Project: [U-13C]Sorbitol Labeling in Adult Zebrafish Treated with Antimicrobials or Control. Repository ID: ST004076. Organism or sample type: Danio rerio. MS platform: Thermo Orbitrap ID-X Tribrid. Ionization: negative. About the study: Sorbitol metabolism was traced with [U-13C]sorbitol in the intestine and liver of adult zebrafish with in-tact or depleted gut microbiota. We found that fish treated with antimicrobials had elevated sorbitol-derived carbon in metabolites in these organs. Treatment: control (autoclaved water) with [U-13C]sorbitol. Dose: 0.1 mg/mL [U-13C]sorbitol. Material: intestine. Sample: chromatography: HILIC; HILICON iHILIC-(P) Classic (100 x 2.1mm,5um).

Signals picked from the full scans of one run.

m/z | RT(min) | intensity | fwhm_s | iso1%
442.317 | 1.22 | 3.6e3 | 4 | -
679.471 | 1.22 | 3.4e3 | 3 | 67
120.038 | 1.23 | 5.4e4 | 20 | -
379.322 | 1.23 | 4.0e4 | 3 | 26
249.149 | 1.23 | 2.6e4 | 3 | -
596.526 | 1.23 | 1.7e4 | 4 | -
703.552 | 1.23 | 1.6e4 | 4 | 49
701.536 | 1.23 | 1.5e4 | 3 | 43
239.067 | 1.23 | 1.2e4 | 6 | -
671.466 | 1.23 | 1.0e4 | 4 | -
679.551 | 1.23 | 9.8e3 | 3 | 41
693.450 | 1.23 | 7.7e3 | 4 | -
481.299 | 1.23 | 7.6e3 | 5 | -
723.520 | 1.23 | 7.6e3 | 2 | -
673.481 | 1.23 | 7.4e3 | 6 | -
444.333 | 1.23 | 7.2e3 | 3 | -
724.523 | 1.23 | 6.6e3 | 2 | -
353.200 | 1.23 | 3.7e3 | 4 | -
365.342 | 1.24 | 5.6e4 | 5 | 31
419.257 | 1.24 | 2.2e4 | 4 | -
367.358 | 1.24 | 1.7e4 | 4 | -
589.414 | 1.24 | 1.1e4 | 4 | -
313.078 | 1.24 | 1.1e4 | 6 | -
341.306 | 1.24 | 1.0e4 | 3 | -
429.374 | 1.24 | 9.8e3 | 3 | -
489.395 | 1.24 | 8.6e3 | 6 | -
393.374 | 1.24 | 7.4e3 | 3 | -
267.143 | 1.24 | 6.9e3 | 3 | -
377.343 | 1.24 | 4.4e3 | 2 | -
697.505 | 1.24 | 4.2e3 | 3 | -
339.327 | 1.24 | 2.3e4 | 4 | -
239.059 | 1.24 | 1.7e4 | 4 | -
351.326 | 1.24 | 1.5e4 | 6 | -
353.342 | 1.24 | 8.7e3 | 3 | -
352.330 | 1.24 | 6.1e3 | 3 | -
349.205 | 1.24 | 6.1e3 | 2 | -
379.358 | 1.24 | 6.0e3 | 2 | -
337.311 | 1.25 | 6.2e4 | 5 | 20
363.327 | 1.25 | 4.9e4 | 4 | -
322.177 | 1.25 | 2.9e4 | 4 | -
